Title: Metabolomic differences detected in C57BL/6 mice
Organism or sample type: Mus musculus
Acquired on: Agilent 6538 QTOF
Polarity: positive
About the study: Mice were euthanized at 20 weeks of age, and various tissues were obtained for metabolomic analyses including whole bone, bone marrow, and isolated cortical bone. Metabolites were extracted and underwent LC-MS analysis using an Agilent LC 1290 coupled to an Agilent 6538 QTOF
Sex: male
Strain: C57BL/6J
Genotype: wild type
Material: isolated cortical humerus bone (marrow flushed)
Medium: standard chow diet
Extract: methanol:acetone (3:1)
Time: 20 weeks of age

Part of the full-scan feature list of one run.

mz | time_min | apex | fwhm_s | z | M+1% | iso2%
268.958 | 0.16 | 2.2e3 | 4 | - | - | -
135.001 | 0.18 | 8.7e3 | 37 | - | - | -
261.122 | 0.18 | 8.6e3 | 7 | - | - | -
148.110 | 0.18 | 8.6e3 | 42 | 1 | 15 | -
212.140 | 0.18 | 6.4e3 | 44 | - | - | -
634.865 | 0.18 | 3.6e3 | 32 | - | - | -
135.102 | 0.18 | 3.4e3 | 20 | - | - | -
770.841 | 0.18 | 2.7e3 | 37 | - | - | -
128.140 | 0.18 | 2.6e3 | 23 | - | - | -
437.183 | 0.18 | 2.1e3 | 38 | - | - | -
141.134 | 0.18 | 1.7e3 | 40 | - | - | -
276.059 | 0.18 | 1.5e3 | 5 | - | - | -
109.081 | 0.18 | 1.2e3 | 18 | - | - | -
231.053 | 0.21 | 4.0e3 | 40 | - | - | -
298.965 | 0.21 | 4.0e3 | 39 | - | - | -
161.013 | 0.21 | 2.7e3 | 39 | - | - | -
107.070 | 0.21 | 2.7e3 | 40 | - | - | -
274.058 | 0.21 | 2.4e3 | 39 | - | - | -
146.978 | 0.21 | 2.0e3 | 26 | - | - | -
213.139 | 0.21 | 1.7e3 | 14 | - | - | -
178.154 | 0.21 | 1.5e3 | 37 | - | - | -
315.181 | 0.21 | 1.5e3 | 7 | - | - | -
337.097 | 0.21 | 1.4e3 | 18 | - | - | -
240.171 | 0.21 | 1.3e3 | 13 | - | - | -
226.152 | 0.23 | 7.7e3 | 43 | - | - | -
362.917 | 0.23 | 6.9e3 | 37 | - | - | -
217.097 | 0.23 | 6.8e3 | 40 | - | - | -
107.965 | 0.23 | 4.3e3 | 38 | - | - | -
270.969 | 0.23 | 3.9e3 | 8 | - | - | -
139.117 | 0.23 | 3.6e3 | 13 | - | - | -
702.850 | 0.23 | 3.1e3 | 38 | - | - | -
312.033 | 0.23 | 2.9e3 | 28 | - | - | -
838.824 | 0.23 | 2.5e3 | 22 | - | - | -
241.034 | 0.23 | 1.6e3 | 14 | - | - | -
134.093 | 0.25 | 5.9e3 | 41 | - | - | -
126.969 | 0.25 | 2.3e3 | 32 | - | - | -
269.985 | 0.25 | 2.0e3 | 16 | - | - | -
171.182 | 0.25 | 1.7e3 | 33 | - | - | -
227.950 | 0.25 | 1.6e3 | 32 | - | - | -
566.880 | 0.27 | 4.6e3 | 36 | - | - | -
369.252 | 0.27 | 2.1e3 | 10 | - | - | -
152.115 | 0.27 | 1.7e3 | 24 | - | - | -
241.039 | 0.27 | 1.5e3 | 15 | - | - | -
254.244 | 0.27 | 1.4e3 | 23 | - | - | -
486.371 | 0.27 | 1.4e3 | 37 | - | - | -
189.044 | 0.27 | 1.2e3 | 11 | - | - | -
387.229 | 0.27 | 1.2e3 | 17 | - | - | -
108.077 | 0.30 | 8.7e3 | 41 | - | - | -
167.152 | 0.30 | 3.5e3 | 39 | - | - | -
311.002 | 0.30 | 1.7e3 | 34 | - | - | -
296.289 | 0.30 | 1.4e3 | 40 | - | - | -
498.891 | 0.32 | 5.0e3 | 37 | - | - | -
256.957 | 0.32 | 2.6e3 | 35 | - | - | -
160.031 | 0.32 | 2.4e3 | 39 | - | - | -
268.257 | 0.32 | 1.5e3 | 36 | - | - | -
267.090 | 0.32 | 1.5e3 | 30 | - | - | -
215.119 | 0.32 | 1.5e3 | 14 | - | - | -
329.100 | 0.32 | 1.3e3 | 28 | - | - | -
164.139 | 0.34 | 3.4e3 | 42 | - | - | -
204.058 | 0.34 | 2.7e3 | 38 | - | - | -
205.038 | 0.34 | 1.6e3 | 35 | - | - | -
373.225 | 0.34 | 1.4e3 | 14 | 1 | 28 | -
216.918 | 0.34 | 1.3e3 | 37 | - | - | -
434.939 | 0.34 | 1.3e3 | 18 | - | - | -
291.110 | 0.37 | 2.8e3 | 39 | - | - | -
243.936 | 0.37 | 2.7e3 | 33 | - | - | -
289.119 | 0.37 | 1.9e3 | 26 | - | - | -
198.993 | 0.37 | 1.8e3 | 20 | - | - | -
172.029 | 0.37 | 1.3e3 | 18 | - | - | -
906.812 | 0.37 | 1.3e3 | 37 | - | - | -
267.113 | 0.37 | 1.3e3 | 11 | - | - | -
104.958 | 0.39 | 2.4e3 | 11 | - | - | -
120.078 | 0.39 | 1.8e3 | 21 | - | - | -
252.959 | 0.39 | 1.8e3 | 40 | - | - | -
389.243 | 0.39 | 1.6e3 | 41 | - | - | -
163.130 | 0.39 | 1.4e3 | 11 | - | - | -
111.088 | 0.41 | 3.5e3 | 40 | - | - | -
170.959 | 0.41 | 1.3e3 | 22 | - | - | -
305.154 | 0.43 | 4.2e3 | 25 | - | - | -
213.007 | 0.43 | 2.2e3 | 38 | - | - | -
269.991 | 0.43 | 1.4e3 | 8 | - | - | -
137.110 | 0.46 | 8.3e3 | 41 | - | - | -
176.062 | 0.46 | 6.7e3 | 37 | - | - | -
430.908 | 0.46 | 6.1e3 | 30 | - | - | -
131.959 | 0.46 | 2.9e3 | 41 | - | - | -
203.061 | 0.46 | 2.1e3 | 24 | - | - | -
227.158 | 0.46 | 1.6e3 | 41 | - | - | -
284.326 | 0.46 | 1.5e3 | 30 | - | - | -
200.945 | 0.46 | 1.3e3 | 23 | - | - | -
333.150 | 0.46 | 1.2e3 | 14 | - | - | -
291.116 | 0.48 | 3.0e3 | 31 | - | - | -
268.958 | 0.48 | 2.4e3 | 29 | - | - | -
317.116 | 0.48 | 1.7e3 | 31 | - | - | -
303.135 | 0.48 | 1.5e3 | 34 | - | - | -
175.030 | 0.50 | 4.7e3 | 40 | - | - | -
191.024 | 0.50 | 1.5e3 | 39 | - | - | -
150.993 | 0.50 | 1.4e3 | 19 | - | - | -
139.121 | 0.52 | 3.6e3 | 30 | - | - | -
245.095 | 0.52 | 2.3e3 | 41 | - | - | -
121.086 | 0.55 | 4.9e3 | 42 | - | - | -
101.114 | 0.55 | 3.1e3 | 41 | - | - | -
192.155 | 0.55 | 1.9e3 | 19 | - | - | -
331.204 | 0.55 | 1.5e3 | 40 | - | - | -
166.128 | 0.55 | 1.5e3 | 30 | - | - | -
184.977 | 0.57 | 6.7e3 | 31 | - | - | -
144.977 | 0.57 | 4.4e3 | 40 | - | - | -
104.958 | 0.57 | 1.9e3 | 8 | - | - | -
363.069 | 0.57 | 1.3e3 | 25 | - | - | -
320.949 | 0.57 | 1.2e3 | 39 | - | - | -
319.145 | 0.59 | 3.4e3 | 31 | - | - | -
270.969 | 0.59 | 3.4e3 | 20 | - | - | -
113.105 | 0.59 | 1.5e3 | 39 | - | - | -
282.277 | 0.59 | 1.5e3 | 18 | - | - | -
277.095 | 0.59 | 1.5e3 | 14 | - | - | -
132.984 | 0.61 | 8.1e3 | 40 | - | - | -
130.155 | 0.61 | 4.1e3 | 40 | - | - | -
106.062 | 0.61 | 2.5e3 | 40 | - | - | -
296.091 | 0.61 | 1.4e3 | 31 | - | - | -
507.324 | 0.61 | 1.4e3 | 16 | - | - | -
379.913 | 0.61 | 1.2e3 | 26 | - | - | -
340.028 | 0.61 | 1.2e3 | 39 | - | - | -
262.129 | 0.64 | 1.6e3 | 20 | - | - | -
177.010 | 0.64 | 1.6e3 | 39 | - | - | -
165.009 | 0.64 | 1.3e3 | 40 | - | - | -
355.141 | 0.66 | 2.4e3 | 15 | - | - | -
288.150 | 0.66 | 2.2e3 | 37 | - | - | -
349.176 | 0.66 | 2.1e3 | 42 | - | - | -
189.044 | 0.66 | 1.4e3 | 23 | - | - | -
214.136 | 0.68 | 6.4e3 | 40 | - | - | -
198.121 | 0.68 | 2.6e3 | 29 | 1 | 24 | -
190.039 | 0.68 | 2.4e3 | 37 | - | - | -
219.054 | 0.68 | 1.2e3 | 26 | - | - | -
295.087 | 0.71 | 7.4e3 | 40 | - | - | -
431.060 | 0.71 | 2.4e3 | 39 | - | - | -
233.072 | 0.71 | 2.2e3 | 40 | - | - | -
104.104 | 0.71 | 1.6e3 | 40 | - | - | -
323.039 | 0.71 | 1.6e3 | 39 | - | - | -
261.128 | 0.73 | 8.0e3 | 31 | - | - | -
118.120 | 0.73 | 3.9e3 | 40 | - | - | -
213.139 | 0.75 | 1.4e3 | 19 | - | - | -
708.504 | 0.82 | 8.8e3 | 5 | - | - | -
737.539 | 0.82 | 7.5e3 | 7 | - | - | -
576.326 | 0.84 | 8.7e3 | 5 | - | - | -
644.285 | 0.84 | 4.3e3 | 5 | - | - | -
663.440 | 0.84 | 2.2e3 | 8 | - | - | -
721.476 | 0.86 | 2.9e3 | 7 | 1 | 65 | -
317.203 | 0.89 | 7.7e3 | 5 | - | - | -
679.427 | 0.89 | 6.4e3 | 7 | 1 | 36 | -
403.241 | 0.89 | 5.1e3 | 5 | - | - | -
716.525 | 0.89 | 2.8e3 | 7 | - | - | -
569.242 | 0.89 | 2.4e3 | 5 | - | - | -
341.203 | 0.89 | 2.4e3 | 5 | - | - | -
667.360 | 0.91 | 6.8e3 | 5 | 1 | 32 | -
298.340 | 0.91 | 4.1e3 | 5 | - | - | -
124.090 | 0.91 | 2.4e3 | 7 | - | - | -
514.367 | 0.91 | 2.1e3 | 5 | - | - | -
655.385 | 0.93 | 8.0e3 | 5 | - | - | -
179.140 | 0.93 | 5.7e3 | 8 | - | - | -
362.235 | 0.93 | 3.1e3 | 4 | - | - | -
443.327 | 1.00 | 8.8e3 | 4 | - | - | -
397.195 | 1.00 | 8.7e3 | 7 | - | - | -
315.174 | 1.00 | 8.5e3 | 5 | - | - | -
295.111 | 1.00 | 8.3e3 | 7 | - | - | -
389.243 | 1.00 | 7.9e3 | 5 | - | - | -
372.238 | 1.00 | 7.3e3 | 7 | - | - | -
883.375 | 1.00 | 7.2e3 | 5 | - | - | -
447.283 | 1.00 | 7.2e3 | 5 | - | - | -
452.387 | 1.00 | 7.2e3 | 4 | - | - | -
105.068 | 1.00 | 6.6e3 | 8 | - | - | -
403.227 | 1.00 | 6.1e3 | 7 | - | - | -
502.369 | 1.00 | 6.0e3 | 8 | - | - | -
212.140 | 1.00 | 5.1e3 | 5 | - | - | -
846.429 | 1.00 | 4.9e3 | 4 | - | - | -
384.305 | 1.00 | 3.9e3 | 11 | - | - | -
111.088 | 1.02 | 7.0e3 | 5 | - | - | -
702.527 | 1.02 | 6.8e3 | 10 | - | - | -
170.114 | 1.02 | 6.8e3 | 5 | - | - | -
686.534 | 1.02 | 6.5e3 | 11 | - | - | -
611.366 | 1.02 | 6.1e3 | 7 | - | - | -
377.220 | 1.02 | 5.8e3 | 7 | - | - | -
226.152 | 1.02 | 5.4e3 | 5 | - | - | -
421.225 | 1.02 | 5.4e3 | 7 | - | - | -
128.140 | 1.02 | 5.3e3 | 7 | - | - | -
164.139 | 1.02 | 5.2e3 | 7 | - | - | -
536.278 | 1.02 | 4.6e3 | 10 | - | - | -
867.373 | 1.02 | 4.3e3 | 12 | - | - | -
746.558 | 1.02 | 4.0e3 | 7 | - | - | -
491.300 | 1.02 | 3.6e3 | 10 | - | - | -
549.201 | 1.05 | 8.8e3 | 8 | - | - | -
340.265 | 1.05 | 8.1e3 | 5 | - | - | -
371.159 | 1.05 | 7.1e3 | 7 | - | - | -
301.122 | 1.05 | 7.1e3 | 5 | - | - | -
590.226 | 1.05 | 6.4e3 | 12 | - | - | -
385.171 | 1.05 | 4.6e3 | 5 | - | - | -
106.062 | 1.05 | 4.0e3 | 8 | - | - | -
142.082 | 1.05 | 3.9e3 | 33 | - | - | -
688.385 | 1.07 | 6.1e3 | 5 | - | - | -
357.143 | 1.07 | 5.3e3 | 5 | - | - | -
497.145 | 1.07 | 3.9e3 | 7 | - | - | -
743.425 | 1.09 | 8.0e3 | 10 | - | - | -
509.276 | 1.09 | 6.5e3 | 8 | - | - | -
778.556 | 1.09 | 4.9e3 | 7 | - | - | -
588.208 | 1.11 | 7.8e3 | 12 | 1 | 42 | -
716.543 | 1.11 | 5.8e3 | 16 | - | - | -
368.223 | 1.11 | 5.1e3 | 10 | - | - | -
849.407 | 1.11 | 4.7e3 | 8 | - | - | -
701.256 | 1.11 | 2.1e3 | 7 | - | - | -
172.130 | 1.14 | 6.4e3 | 37 | - | - | -
412.251 | 1.14 | 5.1e3 | 8 | - | - | -
730.557 | 1.14 | 4.6e3 | 35 | - | - | -
660.478 | 1.14 | 4.5e3 | 15 | - | - | -
854.543 | 1.14 | 3.1e3 | 10 | - | - | -
859.489 | 1.16 | 8.5e3 | 22 | - | - | -
354.244 | 1.16 | 5.0e3 | 7 | - | - | -
372.218 | 1.16 | 3.1e3 | 12 | - | - | -
536.334 | 1.16 | 2.9e3 | 22 | - | - | -
463.267 | 1.16 | 2.8e3 | 8 | - | - | -
555.461 | 1.16 | 2.0e3 | 8 | - | - | -
513.413 | 1.16 | 1.9e3 | 8 | - | - | -
688.513 | 1.18 | 8.4e3 | 35 | - | - | -
575.424 | 1.18 | 8.4e3 | 12 | - | - | -
384.251 | 1.18 | 3.2e3 | 10 | - | - | -
456.272 | 1.21 | 4.8e3 | 10 | - | - | -
735.481 | 1.21 | 3.4e3 | 8 | - | - | -
703.237 | 1.21 | 2.7e3 | 7 | - | - | -
137.106 | 1.25 | 5.5e3 | 18 | - | - | -
776.441 | 1.25 | 3.6e3 | 16 | - | - | -
502.276 | 1.25 | 3.3e3 | 20 | - | - | -
563.176 | 1.25 | 2.9e3 | 8 | - | - | -
612.493 | 1.25 | 2.6e3 | 11 | - | - | -
391.201 | 1.25 | 2.2e3 | 7 | - | - | -
114.088 | 1.27 | 8.3e3 | 25 | - | - | -
584.461 | 1.27 | 6.9e3 | 14 | 1 | 37 | -
606.217 | 1.27 | 6.4e3 | 20 | - | - | -
606.577 | 1.27 | 6.4e3 | 8 | - | - | -
117.109 | 1.27 | 4.3e3 | 20 | - | - | -
259.108 | 1.27 | 3.9e3 | 29 | - | - | -
557.439 | 1.27 | 3.1e3 | 12 | - | - | -
232.149 | 1.27 | 3.0e3 | 8 | - | - | -
168.097 | 1.27 | 2.7e3 | 12 | - | - | -
656.525 | 1.27 | 2.1e3 | 7 | - | - | -
927.597 | 1.27 | 2.0e3 | 10 | - | - | -
732.532 | 1.30 | 8.1e3 | 18 | 1 | 56 | -
628.485 | 1.30 | 6.5e3 | 15 | - | - | -
328.223 | 1.30 | 5.0e3 | 20 | - | - | -
601.466 | 1.30 | 3.3e3 | 14 | - | - | -
774.582 | 1.30 | 3.2e3 | 23 | - | - | -
148.979 | 1.30 | 2.9e3 | 19 | - | - | -
580.357 | 1.30 | 2.8e3 | 23 | - | - | -
528.398 | 1.30 | 2.7e3 | 7 | - | - | -
628.493 | 1.32 | 7.2e3 | 12 | 1 | 39 | -
732.542 | 1.32 | 6.5e3 | 31 | 1 | 69 | -
735.330 | 1.32 | 5.7e3 | 8 | - | - | -
310.218 | 1.32 | 5.7e3 | 8 | - | - | -
176.150 | 1.32 | 5.2e3 | 27 | - | - | -
651.251 | 1.32 | 4.5e3 | 10 | - | - | -
485.168 | 1.32 | 4.4e3 | 10 | - | - | -
492.310 | 1.32 | 3.2e3 | 20 | - | - | -
643.509 | 1.32 | 3.1e3 | 8 | - | - | -
548.313 | 1.32 | 3.0e3 | 5 | - | - | -
500.298 | 1.32 | 3.0e3 | 7 | - | - | -
704.511 | 1.32 | 2.6e3 | 12 | - | - | -
409.213 | 1.32 | 2.2e3 | 10 | - | - | -
433.207 | 1.32 | 2.1e3 | 10 | - | - | -
311.198 | 1.34 | 8.3e3 | 18 | - | - | -
113.031 | 1.34 | 4.9e3 | 8 | - | - | -
220.013 | 1.34 | 4.1e3 | 33 | - | - | -
209.036 | 1.34 | 3.5e3 | 18 | - | - | -
926.592 | 1.34 | 3.5e3 | 16 | - | - | -
655.376 | 1.34 | 3.2e3 | 8 | - | - | -
675.326 | 1.34 | 2.9e3 | 15 | - | - | -
831.477 | 1.34 | 2.9e3 | 11 | - | - | -
700.547 | 1.34 | 2.2e3 | 7 | - | - | -
572.425 | 1.36 | 3.1e3 | 7 | - | - | -
831.467 | 1.36 | 2.4e3 | 14 | - | - | -
355.194 | 1.36 | 2.1e3 | 18 | - | - | -
796.651 | 1.39 | 6.5e3 | 10 | - | - | -
852.589 | 1.39 | 5.6e3 | 23 | 1 | 55 | -
121.037 | 1.39 | 5.0e3 | 19 | - | - | -
253.059 | 1.39 | 4.8e3 | 14 | - | - | -
472.149 | 1.39 | 4.1e3 | 15 | - | - | -
820.463 | 1.39 | 3.4e3 | 15 | - | - | -
635.260 | 1.39 | 2.7e3 | 15 | - | - | -
687.537 | 1.39 | 2.4e3 | 10 | - | - | -
587.180 | 1.39 | 2.3e3 | 14 | - | - | -
647.423 | 1.41 | 8.8e3 | 15 | - | - | -
416.243 | 1.41 | 6.2e3 | 12 | - | - | -
232.085 | 1.41 | 4.8e3 | 8 | - | - | -
328.230 | 1.41 | 4.4e3 | 14 | - | - | -
740.517 | 1.41 | 3.7e3 | 7 | - | - | -
619.268 | 1.41 | 2.5e3 | 12 | - | - | -
206.035 | 1.41 | 2.4e3 | 8 | - | - | -
480.186 | 1.41 | 2.1e3 | 16 | - | - | -
297.086 | 1.43 | 7.0e3 | 16 | - | - | -
531.120 | 1.43 | 6.0e3 | 16 | - | - | -
238.138 | 1.43 | 5.4e3 | 11 | - | - | -
616.459 | 1.43 | 3.6e3 | 7 | - | - | -
805.381 | 1.43 | 3.5e3 | 7 | - | - | -
416.094 | 1.43 | 3.3e3 | 11 | - | - | -
399.214 | 1.43 | 2.7e3 | 16 | - | - | -
523.231 | 1.43 | 2.2e3 | 18 | - | - | -
655.394 | 1.43 | 1.9e3 | 7 | - | - | -
719.348 | 1.45 | 4.5e3 | 10 | - | - | -
776.568 | 1.45 | 3.9e3 | 22 | 1 | 64 | -
401.044 | 1.45 | 3.6e3 | 5 | - | - | -
372.252 | 1.45 | 3.5e3 | 20 | - | - | -
479.203 | 1.45 | 2.5e3 | 20 | - | - | -
667.100 | 1.45 | 2.1e3 | 11 | - | - | -
418.076 | 1.48 | 8.2e3 | 20 | 1 | 23 | -
204.118 | 1.48 | 8.2e3 | 15 | - | - | -
765.539 | 1.48 | 6.3e3 | 11 | - | - | -
325.030 | 1.48 | 6.2e3 | 15 | - | - | -
553.103 | 1.48 | 6.1e3 | 12 | - | - | -
403.024 | 1.48 | 3.5e3 | 25 | - | - | -
706.108 | 1.48 | 2.7e3 | 10 | - | - | -
458.071 | 1.48 | 2.5e3 | 10 | - | - | -
498.014 | 1.48 | 2.3e3 | 10 | - | - | -
703.237 | 1.48 | 1.9e3 | 14 | - | - | -
875.502 | 1.48 | 1.7e3 | 19 | - | - | -
731.563 | 1.48 | 1.7e3 | 11 | - | - | -
284.179 | 1.50 | 7.9e3 | 25 | - | - | -
341.113 | 1.50 | 6.3e3 | 27 | - | - | -
740.526 | 1.50 | 4.4e3 | 7 | - | - | -
348.163 | 1.50 | 2.9e3 | 15 | - | - | -
748.536 | 1.50 | 2.6e3 | 38 | - | - | -
305.148 | 1.50 | 2.4e3 | 8 | - | - | -
567.253 | 1.50 | 2.1e3 | 22 | - | - | -
745.427 | 1.50 | 2.1e3 | 22 | - | - | -
896.618 | 1.50 | 2.0e3 | 19 | - | - | -
576.033 | 1.50 | 1.9e3 | 12 | - | - | -
854.571 | 1.52 | 7.3e3 | 40 | 1 | 52 | -
871.598 | 1.52 | 5.0e3 | 23 | - | - | -
903.515 | 1.52 | 4.7e3 | 23 | 1 | 60 | -
273.040 | 1.52 | 4.1e3 | 16 | - | - | -
741.464 | 1.52 | 3.5e3 | 14 | - | - | -
735.481 | 1.52 | 2.0e3 | 10 | - | - | -
481.200 | 1.52 | 2.0e3 | 15 | - | - | -
240.176 | 1.55 | 2.5e3 | 19 | - | - | -
488.144 | 1.55 | 2.5e3 | 22 | - | - | -
508.045 | 1.55 | 2.5e3 | 18 | - | - | -
401.288 | 1.55 | 1.8e3 | 8 | - | - | -
849.408 | 1.57 | 7.5e3 | 11 | 1 | 46 | -
377.207 | 1.57 | 6.9e3 | 14 | - | - | -
241.996 | 1.57 | 3.3e3 | 27 | - | - | -
763.376 | 1.57 | 3.1e3 | 11 | 1 | 44 | -
120.101 | 1.57 | 2.9e3 | 11 | - | - | -
557.283 | 1.57 | 2.3e3 | 12 | - | - | -
803.073 | 1.57 | 2.3e3 | 8 | - | - | -
469.056 | 1.59 | 5.0e3 | 10 | - | - | -
981.485 | 1.59 | 3.0e3 | 38 | 1 | 54 | -
868.711 | 1.59 | 3.0e3 | 12 | - | - | -
230.034 | 1.59 | 2.9e3 | 40 | - | - | -
513.058 | 1.59 | 2.7e3 | 15 | - | - | -
196.128 | 1.59 | 2.2e3 | 15 | - | - | -
235.115 | 1.59 | 1.5e3 | 12 | - | - | -
226.100 | 1.61 | 3.4e3 | 37 | - | - | -
365.166 | 1.61 | 2.2e3 | 25 | - | - | -
820.592 | 1.61 | 1.9e3 | 34 | - | - | -
361.229 | 1.61 | 1.5e3 | 19 | - | - | -
425.009 | 1.64 | 6.9e3 | 35 | - | - | -
787.450 | 1.64 | 4.2e3 | 19 | 1 | 51 | -
785.490 | 1.64 | 3.7e3 | 10 | - | - | -
768.525 | 1.64 | 3.5e3 | 20 | - | - | -
846.837 | 1.64 | 2.4e3 | 15 | - | - | -
246.136 | 1.64 | 2.2e3 | 27 | - | - | -
357.025 | 1.66 | 5.5e3 | 31 | - | - | -
158.149 | 1.66 | 3.4e3 | 41 | - | - | -
309.985 | 1.66 | 3.0e3 | 20 | - | - | -
756.511 | 1.66 | 2.5e3 | 16 | - | - | -
914.503 | 1.66 | 2.5e3 | 12 | - | - | -
821.589 | 1.68 | 1.8e3 | 11 | - | - | -
961.422 | 1.70 | 3.9e3 | 11 | 1 | 56 | -
291.050 | 1.70 | 2.7e3 | 22 | - | - | -
492.997 | 1.70 | 2.4e3 | 27 | - | - | -
162.992 | 1.70 | 2.2e3 | 37 | - | - | -
792.553 | 1.70 | 2.0e3 | 8 | - | - | -
416.207 | 1.70 | 2.0e3 | 12 | - | - | -
505.297 | 1.70 | 1.9e3 | 19 | - | - | -
828.572 | 1.70 | 1.8e3 | 10 | - | - | -
601.312 | 1.73 | 2.4e3 | 25 | - | - | -
704.511 | 1.75 | 3.9e3 | 8 | 1 | 38 | -
732.542 | 1.75 | 3.7e3 | 10 | - | - | -
743.444 | 1.75 | 2.8e3 | 12 | - | - | -
358.235 | 1.75 | 2.2e3 | 18 | - | - | -
560.983 | 1.75 | 1.5e3 | 15 | - | - | -
483.186 | 1.75 | 1.4e3 | 11 | - | - | -
257.097 | 1.77 | 8.6e3 | 40 | - | - | -
184.977 | 1.77 | 3.1e3 | 34 | - | - | -
899.595 | 1.77 | 1.9e3 | 10 | - | - | -
898.598 | 1.80 | 3.4e3 | 37 | 1 | 42 | -
295.087 | 1.80 | 2.8e3 | 31 | - | - | -
139.100 | 1.80 | 2.6e3 | 15 | - | - | -
402.264 | 1.80 | 2.4e3 | 15 | - | - | -
400.334 | 1.80 | 2.1e3 | 14 | - | - | -
188.026 | 1.80 | 1.6e3 | 8 | - | - | -
611.280 | 1.80 | 1.6e3 | 18 | - | - | -
430.259 | 1.82 | 8.8e3 | 22 | - | - | -
458.287 | 1.82 | 6.4e3 | 20 | - | - | -
504.297 | 1.82 | 6.3e3 | 22 | - | - | -
279.078 | 1.82 | 6.2e3 | 25 | - | - | -
